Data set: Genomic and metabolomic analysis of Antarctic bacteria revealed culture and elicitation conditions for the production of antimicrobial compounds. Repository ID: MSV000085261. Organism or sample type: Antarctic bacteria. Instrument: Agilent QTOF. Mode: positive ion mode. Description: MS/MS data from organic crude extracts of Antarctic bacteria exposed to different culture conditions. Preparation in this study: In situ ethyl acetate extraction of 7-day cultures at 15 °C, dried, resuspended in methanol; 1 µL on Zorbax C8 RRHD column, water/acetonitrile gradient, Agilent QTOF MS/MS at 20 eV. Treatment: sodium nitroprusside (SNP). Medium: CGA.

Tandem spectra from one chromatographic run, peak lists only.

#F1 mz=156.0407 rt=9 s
56.9628 / 100%, 55.9320 / 57%, 68.9430 / 22%, 139.0490 / 19%, 111.8917 / 17%, 102.0492 / 5%

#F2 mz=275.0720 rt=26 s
73.0508 / 100%, 56.9659 / 97%, 130.9427 / 89%, 77.0355 / 85%, 68.0485 / 84%, 96.9259 / 79%, 71.0147 / 72%, 100.9486 / 60%, 55.9807 / 53%, 70.0297 / 49%, 177.0630 / 48%, 91.0500 / 46%, 67.0434 / 45%, 94.0625 / 45%

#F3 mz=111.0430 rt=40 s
55.9323 / 100%, 72.9338 / 19%, 71.9271 / 15%, 87.9019 / 5%, 50.0167 / 4%, 56.9655 / 3%, 52.9414 / 2%

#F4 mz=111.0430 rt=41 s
55.9333 / 100%, 71.9295 / 18%, 57.9335 / 12%, 72.9340 / 11%, 53.9372 / 8%

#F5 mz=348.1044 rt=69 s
167.0504 / 100%, 123.0317 / 87%, 55.0094 / 76%, 60.0352 / 72%, 104.0350 / 58%, 141.0545 / 55%, 184.0684 / 50%, 192.0529 / 48%, 179.0602 / 45%, 93.0562 / 41%, 224.0880 / 40%, 57.0248 / 38%, 55.0512 / 33%, 129.0397 / 28%

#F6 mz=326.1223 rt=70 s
67.0107 / 100%, 65.0307 / 99%, 57.0274 / 65%, 77.0282 / 41%, 92.0392 / 37%, 91.0431 / 37%, 117.0431 / 36%, 136.0222 / 35%, 148.0199 / 33%, 78.0219 / 33%, 67.0451 / 32%, 118.0506 / 26%, 79.0472 / 24%, 93.0208 / 21%

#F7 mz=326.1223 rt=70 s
65.0323 / 100%, 67.0099 / 80%, 77.0300 / 57%, 92.0375 / 57%, 117.0465 / 51%, 68.0053 / 39%, 108.0319 / 31%, 53.0322 / 29%, 78.0250 / 25%, 120.0263 / 24%, 104.0391 / 22%, 80.0399 / 21%, 85.0184 / 21%, 103.0418 / 21%

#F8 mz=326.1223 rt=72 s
77.0314 / 100%, 65.0331 / 74%, 67.0123 / 58%, 117.0439 / 55%, 92.0394 / 44%, 67.0454 / 44%, 53.0321 / 42%, 162.0321 / 41%, 148.0209 / 39%, 103.0411 / 33%, 165.0369 / 32%, 93.0445 / 32%, 105.0212 / 31%, 80.0376 / 29%

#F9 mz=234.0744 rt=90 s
52.0161 / 100%, 65.0374 / 27%, 53.0360 / 19%, 78.0294 / 16%, 53.0022 / 16%, 77.0383 / 14%, 102.0416 / 11%, 51.0219 / 11%, 106.0263 / 10%, 65.0255 / 9%, 91.0547 / 7%, 74.0140 / 6%, 116.0403 / 6%, 92.0374 / 6%

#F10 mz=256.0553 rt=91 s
77.0398 / 100%, 128.0607 / 71%, 117.0428 / 69%, 122.0864 / 52%, 115.0511 / 50%, 51.0246 / 49%, 113.0356 / 47%, 140.0482 / 43%, 130.0619 / 43%, 144.0045 / 41%, 79.0430 / 38%, 66.0394 / 36%, 50.9869 / 34%, 143.0746 / 34%

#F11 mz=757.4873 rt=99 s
251.1762 / 100%, 252.1772 / 40%, 243.1347 / 40%, 217.1195 / 28%, 169.1003 / 26%, 170.1030 / 22%, 195.1130 / 21%, 143.0822 / 20%, 279.2053 / 18%, 197.1280 / 15%, 298.2213 / 15%, 270.1861 / 14%, 325.2168 / 14%, 209.1315 / 13%

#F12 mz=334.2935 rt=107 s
58.0487 / 100%, 102.0605 / 75%, 86.0341 / 68%, 135.0605 / 59%, 79.9835 / 56%, 94.9870 / 56%, 65.0179 / 55%, 86.0730 / 55%, 139.0114 / 49%, 234.0050 / 48%, 113.0385 / 46%, 190.0244 / 43%, 178.0247 / 42%, 55.0405 / 42%

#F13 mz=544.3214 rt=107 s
299.0552 / 100%, 96.0526 / 69%, 275.0487 / 69%, 313.0218 / 65%, 208.0328 / 60%, 85.0658 / 55%, 109.0753 / 50%, 88.0471 / 49%, 393.0901 / 48%, 85.0774 / 47%, 139.9704 / 47%, 234.0206 / 47%, 154.0201 / 46%, 165.0329 / 43%

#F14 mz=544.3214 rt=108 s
235.1005 / 100%, 93.0686 / 65%, 55.0148 / 63%, 169.1060 / 62%, 71.0818 / 54%, 58.0718 / 53%, 137.0907 / 49%, 398.1136 / 49%, 400.1641 / 47%, 89.0762 / 44%, 140.0098 / 39%, 337.1103 / 37%, 99.0499 / 36%, 353.1650 / 36%

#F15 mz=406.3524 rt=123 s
70.0580 / 100%, 57.0637 / 61%, 88.0629 / 17%, 53.0341 / 15%, 55.0467 / 15%, 58.0574 / 15%, 71.0592 / 13%, 86.0837 / 9%, 167.0643 / 8%, 69.0594 / 8%, 60.0346 / 7%, 110.0783 / 7%, 85.0731 / 6%, 56.0485 / 6%

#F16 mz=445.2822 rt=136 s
104.0486 / 100%, 77.0377 / 100%, 94.0648 / 87%, 119.0592 / 54%, 92.0485 / 39%, 197.1047 / 35%, 93.0566 / 25%, 105.0503 / 19%, 95.0680 / 13%, 78.0415 / 10%, 180.0780 / 9%, 169.0933 / 6%, 65.0388 / 6%, 171.1203 / 6%

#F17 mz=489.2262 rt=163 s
105.0693 / 100%, 77.0377 / 16%, 79.0528 / 12%, 103.0524 / 7%, 91.0540 / 7%, 106.0717 / 7%, 119.0487 / 4%, 51.0224 / 2%, 69.0324 / 2%, 80.0590 / 1%, 128.0575 / 1%, 93.0673 / 1%, 88.0225 / 1%, 145.0482 / 1%

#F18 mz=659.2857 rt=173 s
71.0876 / 100%, 57.0695 / 95%, 132.0800 / 83%, 159.0369 / 76%, 327.0775 / 63%, 157.0764 / 60%, 174.1252 / 59%, 206.0893 / 59%, 84.0833 / 56%, 547.2573 / 54%, 233.0353 / 54%, 133.0629 / 53%, 211.0712 / 50%, 372.0803 / 50%

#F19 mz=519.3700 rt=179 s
57.0702 / 100%, 250.0632 / 55%, 156.0191 / 33%, 77.0376 / 9%, 91.0552 / 8%, 251.0638 / 7%, 147.1122 / 6%, 117.0697 / 5%, 58.0735 / 5%, 174.0293 / 4%, 233.0304 / 4%, 133.0992 / 4%, 105.0692 / 3%, 493.3143 / 3%

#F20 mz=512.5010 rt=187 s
57.0793 / 100%, 70.0776 / 37%, 88.0909 / 33%, 55.0631 / 14%, 102.1064 / 12%, 71.0990 / 12%, 69.0803 / 10%, 81.0828 / 8%, 73.0414 / 7%, 95.1181 / 5%, 95.1056 / 5%, 58.0741 / 5%, 67.0656 / 5%, 119.1051 / 4%

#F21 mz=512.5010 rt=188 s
57.0805 / 100%, 88.0918 / 33%, 70.0782 / 31%, 55.0639 / 28%, 102.1108 / 15%, 71.1001 / 11%, 73.0402 / 8%, 81.0857 / 8%, 159.1286 / 5%, 98.0831 / 4%, 69.0890 / 4%, 67.0653 / 4%, 110.1241 / 4%, 262.1031 / 4%

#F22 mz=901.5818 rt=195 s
901.5718 / 100%, 740.5317 / 16%, 739.5376 / 11%, 571.3030 / 11%, 567.3370 / 11%, 181.0744 / 9%, 100.0379 / 8%, 536.0659 / 8%, 573.3016 / 7%, 354.3305 / 6%, 144.0416 / 6%, 659.3674 / 6%, 115.0833 / 6%, 579.3494 / 5%

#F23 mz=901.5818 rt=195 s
901.5798 / 100%, 149.0142 / 31%, 740.5381 / 16%, 296.2212 / 16%, 739.5396 / 14%, 469.2606 / 14%, 60.0459 / 13%, 497.2914 / 13%, 391.1882 / 11%, 585.3237 / 11%, 471.2857 / 11%, 572.2974 / 10%, 169.0845 / 10%, 132.0971 / 10%

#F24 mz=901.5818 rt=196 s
901.5734 / 100%, 740.5178 / 37%, 739.5135 / 22%, 571.2996 / 17%, 69.0720 / 15%, 185.0369 / 14%, 691.4099 / 12%, 175.9921 / 11%, 61.0250 / 10%, 856.6111 / 10%, 741.5214 / 9%, 537.1925 / 9%, 589.3265 / 8%, 601.3259 / 8%

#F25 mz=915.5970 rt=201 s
915.5845 / 100%, 626.1411 / 19%, 754.5366 / 17%, 753.5378 / 15%, 191.0804 / 14%, 282.2208 / 14%, 281.1931 / 11%, 571.3542 / 11%, 161.1325 / 11%, 109.0335 / 10%, 184.9844 / 8%, 910.3934 / 8%, 108.0474 / 8%, 572.3138 / 8%

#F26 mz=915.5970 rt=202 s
915.5906 / 100%, 281.1959 / 34%, 57.0696 / 21%, 281.2122 / 19%, 753.5370 / 13%, 70.0618 / 12%, 587.3496 / 7%, 481.1917 / 7%, 347.0900 / 7%, 754.5435 / 6%, 406.3361 / 6%, 755.5482 / 6%, 673.3630 / 5%, 329.0736 / 5%

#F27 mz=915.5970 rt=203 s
915.5943 / 100%, 281.1995 / 33%, 754.5341 / 19%, 753.5353 / 17%, 282.1990 / 13%, 178.1598 / 11%, 329.0858 / 9%, 571.3115 / 9%, 223.1181 / 9%, 185.0413 / 8%, 222.0783 / 8%, 267.2679 / 7%, 57.0701 / 7%, 212.2334 / 7%

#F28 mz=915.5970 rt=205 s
281.1949 / 100%, 915.5861 / 64%, 729.1106 / 29%, 329.0809 / 17%, 67.0543 / 15%, 753.5361 / 13%, 198.9727 / 11%, 223.1213 / 10%, 472.2607 / 9%, 645.3113 / 8%, 543.3792 / 7%, 571.3154 / 7%, 279.1898 / 6%, 282.1971 / 6%
